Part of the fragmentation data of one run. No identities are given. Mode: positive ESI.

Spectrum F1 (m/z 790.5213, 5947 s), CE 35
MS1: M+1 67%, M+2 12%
strong (>30%): 754.2391 772.4155
medium (5-30%): 613.4625 614.5739 631.9615 654.4034 672.4905 736.4208 773.5547
weak (<5%): 459.4160 491.6725 711.4572

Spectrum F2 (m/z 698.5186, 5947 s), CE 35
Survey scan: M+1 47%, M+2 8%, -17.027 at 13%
strong (>30%): 276.9446 441.4107 505.4713 549.1989 551.9224 555.5948 645.7852 679.5979 680.6928
medium (5-30%): 611.4526 643.4836 645.1230 654.4638 657.1860

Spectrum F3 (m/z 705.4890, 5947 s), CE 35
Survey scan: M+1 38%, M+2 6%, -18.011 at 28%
strong (>30%): 319.3513 353.0510 393.3143 547.4795 564.6105 573.6721 575.0466 605.6973 687.4778
medium (5-30%): 335.2160 336.2216 375.4258 391.3696 575.8167

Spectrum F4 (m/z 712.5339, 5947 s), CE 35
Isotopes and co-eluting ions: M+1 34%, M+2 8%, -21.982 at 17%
strong (>30%): 505.3688 545.4961 627.5338 645.5367 694.0162
medium (5-30%): 327.2155 353.3855 383.2391 423.3657 523.4457 527.5328 563.4678 644.5759 694.7642

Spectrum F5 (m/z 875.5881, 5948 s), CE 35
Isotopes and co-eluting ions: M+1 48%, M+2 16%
strong (>30%): 438.3654 839.8464
medium (5-30%): 283.2108 555.1592 567.7437 587.8288 622.0246 670.7271 678.5087 731.5390 758.3326 759.4103 799.4340 843.6642

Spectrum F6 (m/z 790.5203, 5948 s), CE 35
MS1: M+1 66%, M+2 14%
strong (>30%): 614.4955 654.5533 754.5316 772.4292
medium (5-30%): 491.4702 557.2183 613.4752 631.5490 632.4665 672.5816 736.4025 771.7429 773.5048
weak (<5%): 698.3534

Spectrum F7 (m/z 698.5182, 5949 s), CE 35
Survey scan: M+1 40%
strong (>30%): 423.4724 585.5378 680.2215
medium (5-30%): 384.1218 479.7615 496.2664 529.6573 545.6674 551.6959 599.4783 614.1702 625.3499 645.5054 681.1390

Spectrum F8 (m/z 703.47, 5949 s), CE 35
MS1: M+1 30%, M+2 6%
strong (>30%): 309.8749 391.2142 407.2612 563.4835 589.4316 603.4885 629.1785 684.8038 685.6754 686.6501
medium (5-30%): 335.2149 336.1967 351.1413 592.6177

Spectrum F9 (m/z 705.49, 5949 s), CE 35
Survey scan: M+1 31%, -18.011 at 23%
strong (>30%): 353.2540 409.4728 563.6140 605.1788
medium (5-30%): 337.1965 392.0746 577.4084 578.4102 591.3795 592.8657 605.8117 614.2625 659.3342 686.5217

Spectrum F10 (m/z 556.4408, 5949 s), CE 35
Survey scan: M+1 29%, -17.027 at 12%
strong (>30%): 539.2976
weak (<5%): 301.0446 538.2642

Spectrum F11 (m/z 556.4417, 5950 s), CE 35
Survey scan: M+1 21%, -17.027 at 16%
strong (>30%): 539.2524
weak (<5%): 371.2527 539.8549

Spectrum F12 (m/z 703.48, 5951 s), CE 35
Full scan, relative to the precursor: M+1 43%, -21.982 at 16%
strong (>30%): 335.1519 353.4087 391.3124 563.4130 577.5406 603.5673 684.6404 685.4979 686.5541
medium (5-30%): 351.2982 407.1435 409.3434 564.7130 589.3555

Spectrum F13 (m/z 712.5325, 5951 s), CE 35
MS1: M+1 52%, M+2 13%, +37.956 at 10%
strong (>30%): 503.6510 507.4351 547.4313 629.5185 647.3592
medium (5-30%): 369.2071 419.5126 435.6616 521.2312 529.4697 565.4999 611.2543 665.9217 697.3548

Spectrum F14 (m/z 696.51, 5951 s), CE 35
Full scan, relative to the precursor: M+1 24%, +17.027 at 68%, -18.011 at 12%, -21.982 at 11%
strong (>30%): 551.2581 660.5065 679.2562
medium (5-30%): 640.8199 643.4886

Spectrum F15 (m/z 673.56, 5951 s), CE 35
strong (>30%): 269.2554 287.3232 359.2116 367.2901 599.6107 655.5837
medium (5-30%): 227.0136 257.2626 330.9979 351.6844 529.6442 565.4469 583.5237 656.3180

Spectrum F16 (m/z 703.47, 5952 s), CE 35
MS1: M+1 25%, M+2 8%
strong (>30%): 335.2184 353.2995 391.2518 409.4391 563.4659 589.5151 685.2953
medium (5-30%): 351.2505 407.2788 560.4608 603.6204 618.8856 657.0368 686.4001

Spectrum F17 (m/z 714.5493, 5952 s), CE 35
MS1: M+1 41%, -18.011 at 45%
strong (>30%): 353.4186 424.4256 506.2640 507.5317 529.4814 539.3873 546.6222 547.6648 564.2125 593.4073 629.6455 647.6957 696.0263
medium (5-30%): 517.4697

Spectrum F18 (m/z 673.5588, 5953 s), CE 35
strong (>30%): 287.1836 599.6763 655.6016
medium (5-30%): 259.2432 269.2889 359.1151 361.2947 369.2115 391.2205 465.1132 490.2861 580.3538 627.4511 656.8215

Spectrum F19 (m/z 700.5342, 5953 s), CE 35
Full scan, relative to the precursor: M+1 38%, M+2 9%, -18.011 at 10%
strong (>30%): 682.8312 683.5312
medium (5-30%): 335.2781 349.3106 350.3375 367.4308 373.2769 391.1518 407.2751 575.6887 585.4936 601.6717 645.6973 684.5860

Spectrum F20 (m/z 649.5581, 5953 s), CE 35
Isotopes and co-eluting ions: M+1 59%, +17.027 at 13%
strong (>30%): 369.4267 575.6414 631.5281
medium (5-30%): 271.2421 309.2867 351.4148 445.3080 507.5366 524.1572 528.4434 544.3455 545.3735 592.8386 593.6750

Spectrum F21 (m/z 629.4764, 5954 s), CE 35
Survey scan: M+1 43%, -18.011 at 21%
strong (>30%): 611.4660
medium (5-30%): 515.3662 529.4665 555.3200 593.5963
weak (<5%): 439.3317 501.3727 531.2078 575.2786

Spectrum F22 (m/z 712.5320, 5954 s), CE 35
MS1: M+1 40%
strong (>30%): 353.3474 507.5195 546.8651 547.4758 629.6078 647.2896
medium (5-30%): 351.3037 352.0865 411.4130 489.1608 524.8842 529.5502 628.5975 696.1241

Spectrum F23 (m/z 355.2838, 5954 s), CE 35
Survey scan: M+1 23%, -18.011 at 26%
strong (>30%): 245.1515 263.2443 337.4179
medium (5-30%): 247.2373 265.1418 281.1943 313.2607 314.0349 336.8127
weak (<5%): 189.0187 252.9794 319.1990

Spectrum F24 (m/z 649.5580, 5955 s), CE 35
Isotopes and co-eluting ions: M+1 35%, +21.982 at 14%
strong (>30%): 575.6053 631.5458
medium (5-30%): 229.2558 359.2369 369.3024 423.3690 454.4324 532.5121 573.7256 593.1859 613.5318
weak (<5%): 334.7175 360.1323 493.4827

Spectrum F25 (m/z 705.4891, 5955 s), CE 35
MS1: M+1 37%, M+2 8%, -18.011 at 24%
strong (>30%): 319.0305 353.4064 375.1490 409.2827 688.6669
medium (5-30%): 335.6552 338.2837 391.6954 410.7167 508.4074 565.4580 577.5801 578.4222 677.5583

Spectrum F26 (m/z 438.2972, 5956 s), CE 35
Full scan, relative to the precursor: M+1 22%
strong (>30%): 420.2914
medium (5-30%): 284.3386
weak (<5%): 395.0656

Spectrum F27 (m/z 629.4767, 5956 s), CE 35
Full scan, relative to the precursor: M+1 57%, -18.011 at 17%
strong (>30%): 611.5004
medium (5-30%): 555.5902 612.1988
weak (<5%): 226.9002 487.6520 515.4776 529.4788 533.8405 537.8073

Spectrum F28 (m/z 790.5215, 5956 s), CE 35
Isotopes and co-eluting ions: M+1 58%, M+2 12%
strong (>30%): 655.5620 755.5134 773.4271
medium (5-30%): 283.2689 614.5044 615.4963 632.3386 633.0266 633.6678 654.5845 673.3264 754.3659 772.7590 774.3981

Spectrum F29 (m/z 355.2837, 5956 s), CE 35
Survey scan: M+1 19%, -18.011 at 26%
strong (>30%): 263.1528 337.3138
medium (5-30%): 245.2017 281.1344 313.2648 313.9816 331.3537
weak (<5%): 267.2023 338.2537

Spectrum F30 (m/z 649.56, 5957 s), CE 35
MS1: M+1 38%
strong (>30%): 575.7298 631.3526
medium (5-30%): 368.9738 439.0961 447.5417 477.3563 534.3984

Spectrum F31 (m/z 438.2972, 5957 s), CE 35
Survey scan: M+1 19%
strong (>30%): 284.4330 420.3156
weak (<5%): 266.3664

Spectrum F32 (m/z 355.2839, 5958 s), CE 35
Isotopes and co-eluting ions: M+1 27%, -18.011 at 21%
strong (>30%): 245.2438 263.1570 337.3789
medium (5-30%): 265.2646 281.2776 313.2266 314.1621 336.7648
weak (<5%): 165.1440 267.0593 299.2722 319.2607

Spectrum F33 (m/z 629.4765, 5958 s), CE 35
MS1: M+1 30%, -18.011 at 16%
strong (>30%): 611.4955
medium (5-30%): 515.5334 519.4587 593.6210
weak (<5%): 529.6712 537.4197 555.6829

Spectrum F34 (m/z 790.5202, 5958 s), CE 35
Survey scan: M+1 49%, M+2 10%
strong (>30%): 632.2805 633.3732 655.6397 755.3657 772.5816 773.5007
medium (5-30%): 283.2911 491.6563 492.8073 614.1962 615.1457 654.6660 737.1972 754.2932

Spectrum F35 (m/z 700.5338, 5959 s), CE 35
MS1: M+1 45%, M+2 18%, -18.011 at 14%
strong (>30%): 405.2819 407.2920 683.4896
medium (5-30%): 282.2658 301.2299 367.3213 391.4719 575.5204 601.2967 602.4576 615.2536 639.4920 665.2082 684.6163

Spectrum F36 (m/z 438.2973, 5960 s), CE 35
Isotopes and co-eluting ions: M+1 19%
strong (>30%): 420.3734
medium (5-30%): 284.3236
weak (<5%): 395.2775

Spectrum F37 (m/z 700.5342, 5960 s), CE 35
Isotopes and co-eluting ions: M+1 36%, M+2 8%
strong (>30%): 351.0775 601.3399 615.7016 683.6389 684.6791
medium (5-30%): 333.3753 349.1890 405.3551 409.4539 587.4630 602.5986 627.3041 657.5805 669.3600

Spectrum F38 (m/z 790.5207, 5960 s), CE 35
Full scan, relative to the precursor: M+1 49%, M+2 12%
strong (>30%): 614.4849 632.4073 633.4564 754.6718 755.5030 772.5178 773.4715 774.4650
medium (5-30%): 615.5557 654.5547 655.5223 672.3975 673.4447 737.5707

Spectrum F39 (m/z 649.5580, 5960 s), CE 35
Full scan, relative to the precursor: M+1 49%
strong (>30%): 575.4818 576.6536 632.4776
medium (5-30%): 351.0417 352.1716 369.1478 370.2482 434.1884 474.5662 533.9413 565.5181 594.2772 604.4323 614.0995

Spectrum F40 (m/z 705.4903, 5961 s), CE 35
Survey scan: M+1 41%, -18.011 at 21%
strong (>30%): 353.3081 409.3466
medium (5-30%): 319.1837 337.3181 354.3812 369.7701 375.3721 377.4404 410.4747 495.5915 548.6054 605.5961 606.8872 687.6711

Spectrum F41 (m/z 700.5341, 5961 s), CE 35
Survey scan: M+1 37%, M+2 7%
strong (>30%): 601.7145 647.4431 657.7197 663.8099 681.5903 682.5224 683.5665
medium (5-30%): 367.2711 405.3888 407.2545 510.4713 635.6047 643.1315 667.6814

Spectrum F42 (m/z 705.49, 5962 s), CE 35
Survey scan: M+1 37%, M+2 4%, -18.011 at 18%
strong (>30%): 353.2105 409.3957
medium (5-30%): 319.2986 336.4036 354.2683 375.2874 376.4636 391.2731 408.1161 410.3286 547.7741 565.6554 687.5077 688.6616

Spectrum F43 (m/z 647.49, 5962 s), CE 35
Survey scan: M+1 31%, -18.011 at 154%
strong (>30%): 611.5352 629.6262
medium (5-30%): 369.3718 489.4907 513.6508 531.4841 555.5834 601.5621 629.0125
weak (<5%): 335.0913 349.1003 491.7498 501.7291 515.3058

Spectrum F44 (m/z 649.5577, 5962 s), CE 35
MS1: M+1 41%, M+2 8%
strong (>30%): 369.4293 575.6133 576.6233
medium (5-30%): 263.1304 313.1797 323.3323 351.2368 352.1823 464.3134 508.2239 589.4256 590.2866 593.1977 615.6494

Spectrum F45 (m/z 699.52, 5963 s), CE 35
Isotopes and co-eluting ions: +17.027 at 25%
strong (>30%): 407.2532 545.6096 546.5159 641.4639 644.9759 681.6816 682.9695
medium (5-30%): 335.0042 506.4606 561.5626 571.5043 643.7061 663.4109 680.4470

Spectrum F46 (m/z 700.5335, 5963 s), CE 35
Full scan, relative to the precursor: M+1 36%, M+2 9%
strong (>30%): 367.2546 405.3080 571.3836 587.3834 614.0526 615.3315 629.5837 633.4428 643.6434 647.4758 654.7468 681.6128 682.5258 683.7292

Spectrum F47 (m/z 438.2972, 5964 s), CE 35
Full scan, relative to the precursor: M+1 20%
strong (>30%): 420.3322 421.3110
medium (5-30%): 284.3406

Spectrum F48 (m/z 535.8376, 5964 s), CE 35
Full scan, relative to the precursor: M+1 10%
strong (>30%): 215.1695 286.2270 294.7646 305.1008 367.4460 419.0056 454.2292 468.2911 499.3609 517.3382 518.3900
medium (5-30%): 329.0460 364.1802 434.1105

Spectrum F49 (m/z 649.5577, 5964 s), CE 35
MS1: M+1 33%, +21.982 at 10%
strong (>30%): 323.2979 370.2416 506.9346 523.1309 575.6050 576.5704 595.0970 615.3127 619.1693 632.2444 633.4507
medium (5-30%): 369.4182 501.2451 612.8942

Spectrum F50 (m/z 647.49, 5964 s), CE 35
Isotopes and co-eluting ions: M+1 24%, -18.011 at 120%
strong (>30%): 629.5396
medium (5-30%): 295.3138 351.3112 353.1855 379.4457 493.7186 529.3109 531.5249 547.3757 557.4422 573.3234 611.4913 647.4970
weak (<5%): 505.5048

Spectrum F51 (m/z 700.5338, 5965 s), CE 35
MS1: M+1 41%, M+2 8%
strong (>30%): 351.3774 399.6506 405.9910 449.6843 587.6442 611.4781 626.0535 632.4297 633.5601 645.5329 647.0749 647.7286 657.5524 683.6992

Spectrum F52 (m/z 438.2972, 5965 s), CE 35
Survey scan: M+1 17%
strong (>30%): 420.3832 421.3416
medium (5-30%): 284.2952 285.3071

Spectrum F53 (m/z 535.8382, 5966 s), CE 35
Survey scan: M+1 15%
strong (>30%): 517.3266 518.2286
medium (5-30%): 238.1392 273.3087 355.3413 364.4467 377.1862 391.1877 435.2806 444.3138 461.7810 468.8929 490.4351 493.2122

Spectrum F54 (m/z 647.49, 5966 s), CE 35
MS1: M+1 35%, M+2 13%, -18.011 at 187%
strong (>30%): 629.7020
medium (5-30%): 319.1437 367.7964 381.1824 401.1574 475.3139 493.9255 515.7818 531.7278 547.9240 573.7486 601.6165 611.5226 630.3913

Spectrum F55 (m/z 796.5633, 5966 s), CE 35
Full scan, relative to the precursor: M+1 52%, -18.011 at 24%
strong (>30%): 760.5518 765.3230 778.4337
medium (5-30%): 419.1859 480.4511 565.5262 629.4759 633.4200 642.9805 678.3708 719.8077 723.6390 750.6296 783.2274

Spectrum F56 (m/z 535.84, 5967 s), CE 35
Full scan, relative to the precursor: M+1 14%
strong (>30%): 517.4518 518.4466
medium (5-30%): 214.7776 353.2776 364.1949 391.3854 407.4443 431.3077 436.4756 494.3687 503.8995 505.7171 507.4141 512.7896

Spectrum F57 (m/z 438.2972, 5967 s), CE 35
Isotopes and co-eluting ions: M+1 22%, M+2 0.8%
strong (>30%): 284.3293 420.3051 421.3203
medium (5-30%): 285.3129
weak (<5%): 266.3355

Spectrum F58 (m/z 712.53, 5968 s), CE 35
strong (>30%): 423.3957 505.3580 545.6412 627.4451 645.3939 694.0406
medium (5-30%): 259.2381 351.3873 453.4765 523.4399 527.5665 563.5147 663.4498 694.7330

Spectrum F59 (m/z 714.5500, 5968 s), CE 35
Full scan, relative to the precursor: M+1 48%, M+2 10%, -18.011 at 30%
strong (>30%): 547.7197 566.6572 630.4481 648.4106 697.5176
medium (5-30%): 242.1401 407.4050 507.5205 508.2302 529.4614 548.6360 606.7241 612.5938 631.1561

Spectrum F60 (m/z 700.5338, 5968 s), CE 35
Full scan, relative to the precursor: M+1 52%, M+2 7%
strong (>30%): 685.3698
medium (5-30%): 335.1582 349.3089 350.3821 391.3091 407.4517 563.5560 573.5675 577.6873 589.2838 590.9769 603.5187 632.5253 683.8598

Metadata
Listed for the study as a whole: food metagenome, blank sample
Instrument: LTQ-FT (Thermo Fisher Scientific)
This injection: organism: food metagenome; food: Pork hum
Study: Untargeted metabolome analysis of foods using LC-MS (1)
